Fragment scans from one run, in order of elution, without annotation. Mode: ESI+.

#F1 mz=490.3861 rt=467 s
100.1132   32 | 149.0962   3 | 165.0961   11 | 207.1011   42 | 431.4060   25 | 455.3301   8 | 473.3353   4 | 473.3954   100 |
475.2955   4 | 490.3877   82

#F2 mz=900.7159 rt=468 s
184.0738   11 | 627.5118   1 | 628.5333   6 | 715.6262   1 | 715.6562   4 | 813.6507   2 | 813.6959   2 | 827.5552   2 |
840.5782   1 | 842.6634   100

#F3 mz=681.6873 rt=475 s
88.1133   27 | 264.2686   4 | 496.2693   4 | 552.3393   4 | 576.5681   17 | 594.5782   9 | 607.3897   3 | 608.3997   11 |
664.4557   39 | 681.6833   100

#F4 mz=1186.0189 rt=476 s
577.5164   2 | 578.5123   1 | 591.4955   38 | 592.5031   1 | 616.5673   12 | 617.5106   100 | 617.5623   12 | 618.5163   1 |
1150.7416   2 | 1186.0209   66

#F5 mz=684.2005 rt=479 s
207.0325   2 | 221.0848   5 | 267.0012   2 | 281.0520   3 | 295.1050   1 | 341.0180   16 | 355.0703   10 | 400.9881   2 |
429.0887   28 | 684.2013   100

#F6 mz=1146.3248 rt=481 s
281.0487   4 | 341.0186   4 | 355.0698   13 | 371.0989   10 | 429.0971   8 | 445.1167   5 | 519.1382   4 | 1111.2660   11 |
1111.3329   2 | 1146.3202   100

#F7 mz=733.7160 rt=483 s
88.1134   27 | 313.2737   11 | 314.2774   10 | 342.3078   5 | 420.3213   6 | 421.3248   10 | 592.5736   12 | 628.6019   24 |
646.6102   10 | 733.7178   100

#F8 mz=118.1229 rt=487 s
58.0678   13 | 59.0757   2 | 72.0838   14 | 74.0613   2 | 76.0392   1 | 76.0757   2 | 86.0981   100 | 100.1139   7 |
101.1212   10 | 118.1242   86

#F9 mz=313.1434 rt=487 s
59.0630   4 | 91.0550   69 | 121.0286   6 | 149.0215   100 | 205.0850   32 | 239.0684   5 | 296.1585   4 | 296.2237   7 |
296.2350   9 | 313.1416   53

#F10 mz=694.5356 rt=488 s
101.1088   2 | 102.1282   7 | 310.3140   2 | 327.3364   2 | 579.5333   100 | 593.5964   14 | 594.5983   4 | 595.6059   9 |
677.5005   3 | 694.5400   25

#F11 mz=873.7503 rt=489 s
184.0727   14 | 688.6332   2 | 815.6962   100 | 873.7466   23

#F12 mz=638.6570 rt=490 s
309.3262   11 | 310.3110   19 | 327.3368   12 | 341.3054   3 | 523.4670   2 | 593.5957   100 | 603.5351   15 | 620.5910   3 |
621.3097   3 | 638.6505   37

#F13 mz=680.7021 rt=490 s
88.1139   16 | 309.3252   1 | 310.3107   1 | 327.3375   1 | 495.2631   2 | 551.3301   3 | 593.5968   14 | 607.3926   3 |
663.4504   11 | 680.6993   100

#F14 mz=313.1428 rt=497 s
57.0731   6 | 91.0553   64 | 149.0227   100 | 170.0814   5 | 205.0856   25 | 212.1324   8 | 295.2167   12 | 296.1966   5 |
296.2253   16 | 313.1429   48

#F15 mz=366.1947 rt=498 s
88.1150   31 | 181.0672   4 | 201.0437   16 | 223.1061   4 | 265.1449   5 | 279.0956   100 | 282.1773   5 | 349.1894   5 |
349.2252   8 | 349.2881   4

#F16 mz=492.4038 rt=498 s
102.1290   100 | 251.0532   7 | 307.1115   12 | 363.1778   23 | 391.2851   6 | 419.2281   13 | 475.2848   6 | 475.3021   27 |
475.3939   4 | 492.4078   62

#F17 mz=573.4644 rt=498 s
59.0639   17 | 88.1128   1 | 285.2438   7 | 286.2408   5 | 313.2737   36 | 314.2780   38 | 356.2843   2 | 538.5271   100 |
556.5346   68 | 573.4651   90

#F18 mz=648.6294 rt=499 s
264.2662   3 | 282.2762   4 | 315.2680   6 | 389.3053   15 | 391.3183   3 | 612.6016   3 | 613.5536   14 | 630.6177   50 |
631.5637   42 | 648.6226   100

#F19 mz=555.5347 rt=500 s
57.0736   3 | 85.0973   4 | 285.2483   6 | 313.2713   99 | 339.2804   6 | 413.2602   3 | 468.3957   7 | 537.5209   100 |
538.5321   32 | 555.5414   55

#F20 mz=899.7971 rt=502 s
88.1148   10 | 264.2650   12 | 632.6279   24 | 714.6457   49 | 794.6874   54 | 812.6351   32 | 812.6799   39 | 841.6519   10 |
882.6955   11 | 899.7974   100

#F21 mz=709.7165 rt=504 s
59.0634   2 | 88.1138   28 | 264.2678   4 | 282.2774   1 | 574.5885   1 | 586.5922   2 | 604.5994   20 | 622.6138   9 |
632.6237   3 | 709.7111   100

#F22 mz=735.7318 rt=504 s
88.1140   37 | 264.2673   6 | 282.2786   1 | 612.6064   2 | 630.6156   33 | 648.6223   15 | 733.3750   1 | 735.7298   100

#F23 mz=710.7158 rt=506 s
88.1133   21 | 89.1179   3 | 264.2668   2 | 265.2722   1 | 587.5986   1 | 604.6080   3 | 605.6059   13 | 622.6130   1 |
623.6151   6 | 710.7186   100

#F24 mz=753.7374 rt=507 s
86.0986   2 | 132.1382   100 | 612.5464   2 | 612.5639   2 | 632.6237   2 | 633.6124   3 | 671.5469   5 | 671.6105   66 |
693.5908   3 | 753.7398   86

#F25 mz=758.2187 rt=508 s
147.0650   1 | 207.0312   1 | 221.0824   3 | 281.0504   15 | 341.0164   6 | 355.0683   5 | 415.0359   4 | 429.0872   9 |
503.1063   14 | 758.2184   100

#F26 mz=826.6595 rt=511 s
264.2693   4 | 278.2827   3 | 621.6151   1 | 628.6355   4 | 646.6476   18 | 664.6568   2 | 685.6449   1 | 767.5906   9 |
808.7011   41 | 826.6697   100

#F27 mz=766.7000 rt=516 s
59.0618   4 | 118.1216   2 | 577.5089   3 | 581.5369   2 | 581.5603   2 | 625.5179   6 | 649.6415   3 | 651.5250   1 |
658.5876   1 | 766.7026   100

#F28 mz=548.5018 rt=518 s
107.0473   13 | 149.0597   32 | 163.1152   8 | 167.0699   23 | 205.1189   7 | 419.3544   77 | 475.4117   100 | 530.5089   13 |
530.5306   25 | 531.4783   33

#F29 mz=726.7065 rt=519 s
59.0626   5 | 88.1125   7 | 350.3431   2 | 351.3409   3 | 585.5331   1 | 668.6189   10 | 685.4349   2 | 708.6744   1 |
709.6278   1 | 726.7057   100

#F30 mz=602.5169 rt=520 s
59.0639   1 | 88.1128   42 | 212.1162   5 | 549.4985   3 | 585.4285   3 | 602.5174   100

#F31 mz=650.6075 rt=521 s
284.2924   9 | 302.3043   8 | 317.2861   5 | 391.3231   12 | 393.3312   5 | 563.4064   6 | 614.6207   8 | 615.5663   15 |
632.6312   100 | 633.5816   28

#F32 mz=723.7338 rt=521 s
59.0624   3 | 88.1139   18 | 249.2556   3 | 608.5637   3 | 618.6222   11 | 632.6245   4 | 636.6208   5 | 650.6305   3 |
706.5087   25 | 723.7344   100

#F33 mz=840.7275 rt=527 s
264.2679   13 | 282.2781   1 | 642.6534   11 | 644.6676   2 | 655.5622   13 | 660.6643   41 | 678.6744   6 | 699.6544   6 |
822.7150   100 | 840.7196   84

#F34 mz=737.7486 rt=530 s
88.1139   52 | 252.2666   1 | 264.2683   7 | 282.2789   1 | 602.6221   1 | 614.6219   3 | 632.6324   44 | 650.6418   19 |
735.3798   1 | 737.7445   100

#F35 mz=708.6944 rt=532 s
59.0644   37 | 264.2676   3 | 614.6238   1 | 632.6323   15 | 650.6428   4 | 706.4241   2 | 708.6926   100

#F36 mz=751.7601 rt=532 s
101.1080   3 | 102.1291   36 | 264.2669   6 | 632.6323   30 | 633.6363   5 | 634.6394   15 | 650.6395   13 | 652.6475   6 |
710.3855   3 | 751.7617   100

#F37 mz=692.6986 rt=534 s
59.0630   8 | 88.1106   2 | 184.0708   2 | 282.2829   4 | 313.2733   2 | 577.5146   86 | 674.6418   7 | 675.4920   6 |
675.6537   3 | 692.6992   100

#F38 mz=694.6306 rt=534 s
313.2731   3 | 395.3471   3 | 421.3639   4 | 423.3799   3 | 579.5312   100 | 632.6191   3 | 632.6423   4 | 659.5950   42 |
677.6165   4 | 694.6331   35

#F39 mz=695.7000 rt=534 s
88.1132   3 | 264.2685   26 | 282.2772   4 | 580.5329   27 | 614.6191   8 | 632.6321   100 | 633.6336   3 | 650.6402   46 |
660.5972   13 | 695.7088   24

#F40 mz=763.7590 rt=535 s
59.0644   2 | 88.1130   18 | 184.0721   12 | 185.0751   2 | 578.5220   3 | 658.6177   3 | 658.6506   11 | 676.6553   7 |
681.6392   2 | 763.7590   100

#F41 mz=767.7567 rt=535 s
86.0989   2 | 88.1125   3 | 118.0897   2 | 118.1227   52 | 264.2738   1 | 626.5137   3 | 632.6316   8 | 632.6518   1 |
709.3835   4 | 767.7543   100

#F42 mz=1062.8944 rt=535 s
184.0742   3 | 310.3136   2 | 413.2622   16 | 672.6274   100 | 931.7015   1 | 975.7646   10 | 1004.7918   10 | 1045.7886   2 |
1062.8942   76

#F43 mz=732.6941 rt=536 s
74.0983   8 | 88.1134   25 | 184.0731   100 | 350.3427   8 | 647.5532   3 | 659.6346   6 | 673.6402   4 | 715.4598   9 |
715.5892   5 | 730.1877   8

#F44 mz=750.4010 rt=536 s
88.1132   3 | 633.6334   2 | 709.3810   100 | 750.4081   21

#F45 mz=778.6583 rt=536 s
221.0476   13 | 237.0406   4 | 461.2951   5 | 473.3310   20 | 491.3376   4 | 720.5771   3 | 725.6094   7 | 743.6204   78 |
761.6288   13 | 778.6583   100

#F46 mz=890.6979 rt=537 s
184.0729   7 | 389.3081   6 | 502.4019   6 | 749.6797   4 | 803.7010   2 | 832.7151   100 | 834.6375   1 | 855.7369   1 |
890.7010   55

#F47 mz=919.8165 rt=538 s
184.0731   5 | 832.7136   100 | 861.7381   3 | 919.8177   11

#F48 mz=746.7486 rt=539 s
88.1132   15 | 102.1277   2 | 184.0730   5 | 339.2993   1 | 605.5447   9 | 631.5652   2 | 701.5961   1 | 711.6358   1 |
729.6368   1 | 746.7468   100

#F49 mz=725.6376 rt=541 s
59.0639   7 | 74.0983   4 | 335.1294   1 | 413.2691   1 | 627.5285   2 | 634.6467   8 | 652.6574   16 | 690.6301   1 |
707.5685   1 | 725.6284   100

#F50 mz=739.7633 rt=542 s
88.1135   24 | 368.3889   1 | 634.6438   5 | 648.6572   1 | 652.6589   14 | 704.5728   1 | 737.4053   1 | 739.7626   100

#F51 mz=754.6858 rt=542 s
59.0631   34 | 88.1133   87 | 102.1287   21 | 455.3569   17 | 481.3660   22 | 652.6573   17 | 653.6548   25 | 695.4620   24 |
719.6019   100 | 737.6383   73

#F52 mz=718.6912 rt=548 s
59.0635   8 | 60.0840   1 | 184.0726   4 | 350.3412   1 | 577.5195   8 | 603.5341   24 | 688.6797   2 | 701.5191   2 |
701.7110   2 | 718.6935   100

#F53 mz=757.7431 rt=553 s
83.0879   1 | 100.1129   21 | 337.2406   5 | 338.2438   3 | 398.2879   1 | 637.5439   1 | 696.5848   1 | 697.5864   15 |
740.6596   1 | 757.7396   100

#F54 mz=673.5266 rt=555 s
358.3386   16 | 367.3367   1 | 369.3559   3 | 615.3884   1 | 636.6089   2 | 638.6155   100 | 640.6176   1 | 656.5661   2 |
656.6352   3 | 673.5304   4

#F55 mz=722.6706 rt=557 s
311.2578   4 | 313.2723   11 | 339.2914   4 | 423.3825   4 | 449.3997   11 | 451.4128   9 | 687.6252   100 | 705.5010   3 |
705.6352   6 | 722.6653   56

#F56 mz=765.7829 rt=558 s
59.0621   1 | 88.1138   15 | 102.1291   1 | 184.0738   1 | 264.2689   2 | 580.5419   5 | 660.6641   12 | 678.6744   7 |
707.5529   2 | 765.7794   100

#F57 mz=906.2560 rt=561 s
221.0837   3 | 281.0501   3 | 295.1009   1 | 341.0152   3 | 355.0693   10 | 415.0326   1 | 429.0881   15 | 503.1075   2 |
889.2290   1 | 906.2535   100

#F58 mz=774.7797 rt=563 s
88.1133   14 | 184.0730   7 | 264.2683   2 | 490.4607   1 | 520.5090   3 | 687.6743   1 | 739.6531   6 | 756.7205   5 |
757.6620   6 | 774.7776   100

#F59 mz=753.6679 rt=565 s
59.0636   8 | 132.1356   2 | 390.3083   1 | 603.5352   1 | 612.5480   2 | 680.6984   1 | 693.4637   1 | 718.7042   2 |
736.6272   1 | 753.6675   100

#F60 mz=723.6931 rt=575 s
59.0634   70 | 272.9191   23 | 451.4188   35 | 452.4196   26 | 577.5254   69 | 578.5154   100 | 579.5255   55 | 608.5738   31 |
663.4498   78 | 706.4902   33

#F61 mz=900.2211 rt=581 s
254.3201   1 | 594.7473   3 | 595.7645   11 | 596.7700   11 | 597.7774   6 | 598.7808   1 | 610.8676   2 | 611.8771   14 |
612.8788   3 | 900.2188   100

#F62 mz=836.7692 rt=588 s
59.0636   1 | 88.1122   13 | 184.0720   1 | 651.5320   3 | 836.7604   100

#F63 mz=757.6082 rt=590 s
165.0910   32 | 205.1204   1 | 269.2263   13 | 429.3714   10 | 481.4033   28 | 507.4252   1 | 521.4343   1 | 541.4240   1 |
697.5876   15 | 757.6120   100

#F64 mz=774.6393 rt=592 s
165.0903   22 | 269.2252   10 | 429.3715   9 | 453.4276   7 | 481.4016   23 | 501.4312   4 | 541.4208   1 | 697.5909   12 |
757.6130   100 | 774.6470   25

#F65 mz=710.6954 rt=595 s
313.2717   21 | 339.2896   16 | 341.2948   3 | 369.3512   2 | 419.4205   2 | 675.6636   100 | 693.6710   46 | 710.7000   36

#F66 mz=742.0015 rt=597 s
576.8403   1 | 577.8512   20 | 659.9277   10 | 706.6743   1 | 742.0068   100

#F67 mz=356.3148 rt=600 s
88.1141   100 | 102.1288   20 | 227.1264   10 | 249.1879   11 | 253.1413   11 | 297.1564   8 | 321.2752   8 | 339.2819   11 |
339.3406   81 | 356.3137   58

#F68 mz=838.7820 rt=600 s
59.0642   1 | 88.1134   17 | 577.5063   1 | 653.5484   4 | 761.5130   2 | 773.5385   2 | 791.5527   1 | 803.6049   1 |
821.7446   1 | 838.7780   100

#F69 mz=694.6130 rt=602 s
153.0923   2 | 191.1803   1 | 205.1941   2 | 417.3381   1 | 457.3630   4 | 485.3936   2 | 579.5313   100 | 677.5155   2 |
677.5884   9 | 694.6075   36

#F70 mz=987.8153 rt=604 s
59.0626   3 | 799.6824   1 | 825.6978   1 | 826.7048   2 | 851.7198   1 | 902.7262   12 | 927.6870   3 | 927.7188   1 |
951.6830   1 | 987.8081   100

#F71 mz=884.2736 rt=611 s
578.8121   2 | 579.8224   21 | 580.8284   20 | 581.8398   7 | 610.8728   2 | 611.8777   11 | 612.8849   11 | 613.8867   3 |
877.7233   2 | 884.2833   100

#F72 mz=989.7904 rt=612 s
59.0636   35 | 355.0670   8 | 371.0981   9 | 445.1213   5 | 904.7454   100 | 929.7013   8 | 972.8330   7

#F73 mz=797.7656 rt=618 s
239.2371   1 | 495.4407   6 | 496.4411   10 | 523.4717   49 | 524.4748   100 | 551.5016   24 | 552.5059   69 | 579.5317   4 |
580.5372   7

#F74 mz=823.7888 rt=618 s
521.4555   5 | 522.4586   7 | 523.4709   27 | 524.4744   46 | 549.4865   60 | 550.4894   100 | 551.5015   37 | 552.5049   69 |
577.5178   24 | 578.5208   54

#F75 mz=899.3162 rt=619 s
287.2356   9 | 313.2705   10 | 577.5161   100 | 578.5208   24 | 597.4855   9 | 599.5019   21 | 625.5134   42 | 626.5262   11 |
627.5338   11 | 881.7520   24

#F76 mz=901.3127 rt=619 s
577.5173   9 | 578.5187   19 | 579.5242   16 | 596.8529   36 | 597.8650   21 | 601.5184   18 | 612.8925   17 | 613.8926   23 |
627.5311   9 | 901.3141   100

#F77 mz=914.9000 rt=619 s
565.5620   17 | 577.5662   4 | 609.8641   21 | 610.8728   100 | 611.8766   95 | 612.8851   56 | 613.8909   22 | 614.8953   5 |
897.7804   8 | 914.8943   20

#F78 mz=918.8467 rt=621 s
88.1128   1 | 612.8830   11 | 613.8872   100 | 614.8936   21 | 615.8964   1 | 918.8450   4

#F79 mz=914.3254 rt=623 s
608.8593   7 | 609.8650   52 | 610.8717   56 | 611.8774   47 | 612.8843   30 | 613.8902   14 | 614.8942   2 | 911.3921   1 |
914.3225   100

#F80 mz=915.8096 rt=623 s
59.0638   3 | 609.8657   5 | 610.8709   51 | 611.8776   100 | 612.8837   74 | 613.8892   33 | 614.8925   3 | 915.8098   35

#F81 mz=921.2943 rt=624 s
613.8895   2 | 614.8954   8 | 615.8973   13 | 616.9006   12 | 921.3001   100

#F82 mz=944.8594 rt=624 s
59.0633   1 | 88.1132   13 | 944.8557   100

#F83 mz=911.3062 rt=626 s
601.5193   1 | 606.8470   15 | 607.8528   19 | 608.8544   19 | 609.8669   14 | 610.8718   9 | 611.8777   8 | 612.8835   4 |
613.8965   2 | 911.3072   100

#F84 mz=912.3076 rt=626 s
606.8445   1 | 607.8527   16 | 608.8582   20 | 609.8659   17 | 610.8727   13 | 611.8783   8 | 612.8845   5 | 613.8899   2 |
909.3903   1 | 912.3125   100

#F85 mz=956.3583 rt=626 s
59.0634   4 | 671.4937   1 | 673.5135   2 | 699.5309   1 | 939.7616   1 | 956.3588   100

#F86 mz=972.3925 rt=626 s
74.0977   5 | 88.1121   2 | 623.2817   2 | 829.7186   1 | 829.7674   1 | 847.5470   7 | 877.6110   7 | 887.7523   3 |
956.7894   1 | 972.3969   100

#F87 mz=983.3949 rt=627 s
88.1134   12 | 283.0460   2 | 699.5315   5 | 700.5422   6 | 725.5452   2 | 867.7089   4 | 923.3066   7 | 966.7164   2 |
966.8129   2 | 983.3940   100

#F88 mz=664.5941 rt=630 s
147.1164   3 | 367.3282   3 | 369.3501   100 | 549.4802   7 | 577.4083   3 | 608.3837   3 | 629.5122   3 | 629.5392   3 |
646.5538   3 | 664.5987   43

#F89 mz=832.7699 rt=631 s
509.4909   14 | 535.5057   24 | 537.5217   13 | 559.5087   25 | 561.5224   42 | 563.5411   5 | 573.4876   12 | 587.5358   18 |
815.7540   16 | 832.7684   100

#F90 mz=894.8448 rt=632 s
59.0631   1 | 88.1135   13 | 578.5184   1 | 611.5028   1 | 623.4988   2 | 829.6605   5 | 859.7034   4 | 859.7339   1 |
877.6935   1 | 894.8359   100

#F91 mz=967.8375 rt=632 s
59.0623   4 | 882.7576   23 | 907.7730   2 | 909.7773   1 | 923.7678   1 | 964.7531   1 | 967.8388   100

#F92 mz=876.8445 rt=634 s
265.2524   3 | 549.4857   8 | 551.5017   28 | 575.5009   52 | 577.5152   100 | 579.5318   38 | 603.5312   86 | 605.5472   38 |
631.5622   5 | 859.7725   9

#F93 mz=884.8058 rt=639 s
537.5225   27 | 563.5383   29 | 585.5237   5 | 601.5176   19 | 611.5373   18 | 613.5544   4 | 625.5167   7 | 627.5278   8 |
867.7743   25 | 884.7990   100

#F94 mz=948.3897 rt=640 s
611.8806   13 | 612.8834   12 | 613.9004   4 | 642.9308   4 | 643.9301   25 | 644.9389   21 | 645.9462   5 | 863.7446   3 |
907.7430   2 | 948.3944   100

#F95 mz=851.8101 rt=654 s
551.5374   7 | 552.5414   14 | 563.5383   12 | 564.5401   23 | 577.5513   10 | 578.5557   22 | 592.5433   4 | 816.6601   8 |
834.7935   8 | 851.8086   100

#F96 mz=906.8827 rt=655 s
88.1133   2 | 523.4689   13 | 551.5006   25 | 577.5158   15 | 579.5309   41 | 605.5477   100 | 607.5628   35 | 633.5792   84 |
661.6079   15 | 889.8171   4

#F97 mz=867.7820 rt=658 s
579.5344   13 | 580.5370   28 | 867.7903   100

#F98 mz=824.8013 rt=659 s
383.3327   1 | 523.4673   1 | 523.4928   2 | 523.5159   4 | 537.5210   25 | 551.5361   100 | 565.5540   28 | 579.5695   12 |
807.7804   17 | 824.8013   65

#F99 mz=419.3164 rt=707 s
71.0874   8 | 85.1027   8 | 88.1129   9 | 127.1464   9 | 149.0222   59 | 167.0314   7 | 275.1632   14 | 293.1734   11 |
384.3229   9 | 419.3156   100

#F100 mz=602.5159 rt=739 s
88.0769   1 | 88.1132   39 | 555.2742   1 | 602.5167   100

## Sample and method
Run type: pooled QC
Study: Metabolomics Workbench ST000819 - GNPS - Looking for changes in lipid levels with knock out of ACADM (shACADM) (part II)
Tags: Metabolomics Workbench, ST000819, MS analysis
